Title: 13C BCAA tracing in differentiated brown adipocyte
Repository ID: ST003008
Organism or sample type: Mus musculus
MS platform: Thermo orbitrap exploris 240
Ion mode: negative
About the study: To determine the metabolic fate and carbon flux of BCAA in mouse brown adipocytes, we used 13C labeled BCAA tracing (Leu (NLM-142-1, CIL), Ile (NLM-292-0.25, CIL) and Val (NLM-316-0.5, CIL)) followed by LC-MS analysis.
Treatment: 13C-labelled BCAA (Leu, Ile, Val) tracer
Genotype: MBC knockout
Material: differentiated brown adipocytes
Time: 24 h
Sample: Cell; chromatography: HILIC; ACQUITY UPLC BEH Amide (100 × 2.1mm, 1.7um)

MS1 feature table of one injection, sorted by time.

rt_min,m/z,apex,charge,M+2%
0.97,225.044,8.9e4,-,-
0.97,394.092,8.5e4,-,-
0.97,136.991,8.4e4,-,-
0.97,84.009,8.2e4,-,-
0.97,450.203,7.6e4,-,-
0.99,202.070,7.3e5,-,-
0.99,309.115,6.0e5,-,-
0.99,119.947,5.7e5,-,-
0.99,292.138,4.4e5,-,-
0.99,303.095,2.3e5,-,-
0.99,101.061,2.0e5,-,-
0.99,281.101,1.8e5,-,-
0.99,372.098,1.6e5,-,-
0.99,357.008,1.4e5,-,-
0.99,355.010,1.4e5,-,-
0.99,283.037,1.2e5,-,-
0.99,286.118,1.2e5,-,-
0.99,335.172,1.1e5,-,-
0.99,428.098,1.1e5,-,-
0.99,113.007,7.8e4,-,-
1.00,148.040,4.5e5,-,-
1.00,364.987,2.7e5,-,-
1.00,505.082,2.4e5,-,-
1.00,195.008,1.7e5,-,-
1.00,507.079,1.5e5,-,-
1.00,278.012,1.4e5,-,-
1.00,97.041,1.3e5,-,-
1.00,370.056,8.3e4,-,-
1.02,340.996,5.0e5,-,-
1.02,362.990,3.4e5,-,-
1.02,202.065,3.0e5,-,-
1.02,106.041,2.9e5,-,-
1.02,351.010,2.5e5,-,-
1.02,406.972,1.1e5,-,-
1.02,236.105,1.1e5,-,-
1.02,132.030,9.7e4,-,-
1.02,180.920,9.4e4,-,-
1.02,129.063,8.9e4,-,-
1.02,129.048,8.0e4,-,-
1.03,342.993,2.9e5,-,-
1.03,224.910,2.2e5,-,-
1.03,190.957,2.2e5,-,-
1.03,375.230,1.9e5,-,-
1.03,222.913,1.8e5,-,-
1.03,369.186,1.7e5,-,-
1.03,129.092,1.7e5,-,-
1.03,311.145,1.7e5,-,-
1.03,431.994,1.5e5,-,-
1.03,289.980,1.4e5,-,-
1.03,346.013,1.3e5,-,-
1.03,178.923,7.7e4,-,-
1.05,560.955,1.8e5,-,-
1.05,558.958,1.6e5,-,-
1.05,278.057,1.4e5,-,-
1.05,374.880,1.4e5,-,-
1.05,180.067,1.3e5,-,-
1.05,253.040,1.2e5,-,-
1.05,244.897,1.0e5,-,-
1.05,562.952,8.4e4,-,-
1.05,356.970,7.4e4,-,-
1.05,348.869,6.9e4,-,-
1.06,135.083,4.4e5,-,-
1.06,202.103,2.4e5,-,-
1.06,202.058,2.0e5,-,-
1.06,239.023,1.4e5,-,-
1.06,95.025,1.2e5,-,-
1.06,135.106,8.5e4,-,-
1.08,88.004,7.0e5,-,-
1.08,325.035,1.8e5,-,-
1.08,175.061,1.6e5,-,-
1.08,489.864,1.3e5,-,-
1.09,190.957,3.3e5,-,-
1.09,358.907,1.9e5,-,-
1.09,288.934,1.8e5,-,-
1.09,202.101,1.5e5,-,-
1.09,422.858,1.4e5,-,-
1.09,292.931,1.4e5,-,-
1.09,425.929,1.4e5,-,-
1.09,377.908,8.2e4,-,-
1.10,420.860,4.9e5,-,-
1.10,216.985,4.1e5,-,-
1.10,331.888,2.1e5,-,-
1.10,417.871,1.7e5,-,-
1.10,86.000,8.3e4,-,-
1.10,134.895,8.1e4,-,-
1.12,202.087,1.1e6,-,-
1.12,188.943,7.6e5,-,-
1.12,192.953,6.7e5,-,-
1.12,289.903,5.3e5,-,-
1.12,202.067,4.9e5,-,-
1.12,85.029,3.4e5,-,-
1.12,262.884,3.2e5,-,-
1.12,632.802,1.4e5,-,-
1.12,201.059,1.3e5,-,-
1.12,327.032,1.2e5,-,-
1.12,347.861,1.1e5,-,-
1.12,94.925,8.2e4,-,-
1.13,353.049,7.9e5,1,-
1.13,188.942,6.0e5,-,-
1.13,202.092,5.1e5,-,-
1.13,188.964,4.3e5,-,-
1.13,487.867,3.7e5,-,-
1.13,190.939,3.5e5,-,-
1.13,614.831,3.3e5,-,-
1.13,264.881,2.5e5,-,-
1.13,193.108,2.3e5,-,-
1.13,186.046,1.5e5,-,-
1.13,462.845,1.3e5,-,-
1.13,594.833,1.2e5,-,-
1.13,184.029,1.1e5,-,-
1.15,418.863,8.7e5,-,-
1.15,384.901,7.0e5,-,-
1.15,416.866,6.5e5,-,-
1.15,328.984,4.7e5,-,-
1.15,250.904,4.5e5,-,-
1.15,101.024,3.3e5,-,-
1.15,618.825,2.1e5,-,-
1.15,190.933,1.8e5,-,-
1.15,373.296,1.6e5,-,-
1.15,503.841,1.4e5,-,-
1.15,338.909,1.3e5,-,-
1.15,458.851,1.1e5,-,-
1.15,330.981,1.0e5,-,-
1.16,406.883,6.6e5,1,-
1.16,211.038,5.0e5,-,-
1.16,291.900,4.4e5,-,-
1.16,616.828,3.2e5,-,-
1.16,485.870,2.7e5,-,-
1.16,460.848,1.5e5,-,-
1.16,305.994,1.5e5,-,-
1.16,273.955,1.4e5,-,-
1.16,592.836,1.3e5,-,-
1.16,382.896,1.3e5,-,-
1.16,201.018,1.2e5,-,-
1.16,519.297,1.1e5,-,-
1.16,103.040,9.0e4,-,-
1.16,349.858,8.3e4,-,-
1.18,203.087,9.5e5,-,-
1.18,367.017,8.7e5,1,16
1.18,326.987,6.1e5,-,-
1.18,190.941,5.9e5,-,-
1.18,201.071,3.0e5,-,-
1.18,425.059,2.5e5,-,-
1.18,149.995,2.0e5,-,-
1.18,287.995,1.8e5,-,-
1.18,92.928,1.8e5,-,-
1.18,111.020,1.4e5,-,-
1.18,630.805,1.4e5,-,-
1.18,250.872,1.3e5,-,-
1.19,203.086,8.4e5,-,-
1.19,423.062,2.8e5,-,-
1.19,277.923,2.7e5,-,-
1.19,290.860,2.6e5,-,-
1.19,190.963,2.3e5,-,-
1.19,202.977,2.2e5,-,-
1.19,296.099,2.0e5,-,-
1.19,325.007,1.7e5,-,-
1.19,276.930,1.7e5,-,-
1.19,105.989,1.4e5,-,-
1.19,385.905,1.4e5,-,-
1.19,253.040,1.3e5,-,-
1.19,138.971,1.1e5,-,-
1.21,165.894,1.1e6,-,-
1.21,286.937,1.0e6,-,-
1.21,190.958,8.1e5,-,-
1.21,292.858,4.4e5,-,-
1.21,188.967,2.7e5,-,-
1.21,182.825,2.6e5,-,-
1.21,612.834,2.4e5,-,-
1.21,323.010,2.3e5,-,-
1.21,188.971,2.1e5,-,-
1.21,294.855,2.0e5,-,-
1.21,424.075,1.9e5,-,-
1.21,306.156,1.8e5,-,-
1.21,144.958,1.8e5,-,-
1.21,141.915,1.7e5,-,-
1.21,249.911,1.4e5,-,-
1.21,329.153,1.2e5,-,-
1.22,120.051,2.3e5,-,-
1.22,293.125,2.0e5,-,-
1.22,294.179,1.7e5,-,-
1.22,366.023,1.7e5,-,-
1.22,269.080,1.6e5,-,-
1.22,370.987,1.0e5,-,-
1.22,91.055,8.7e4,-,-
1.24,249.113,1.0e6,-,-
1.24,202.090,4.4e5,-,-
1.24,202.053,4.3e5,-,-
1.24,211.947,3.9e5,-,-
1.24,225.927,1.9e5,-,-
1.24,409.046,1.7e5,-,-
1.24,135.062,1.1e5,-,-
1.25,422.078,3.1e5,-,-
1.25,202.065,1.9e5,-,-
1.25,293.995,1.5e5,-,-
1.25,483.135,1.5e5,-,-
1.25,560.955,1.3e5,-,-
1.25,256.237,1.3e5,-,-
1.25,124.980,1.2e5,-,-
1.26,356.171,3.9e5,-,-
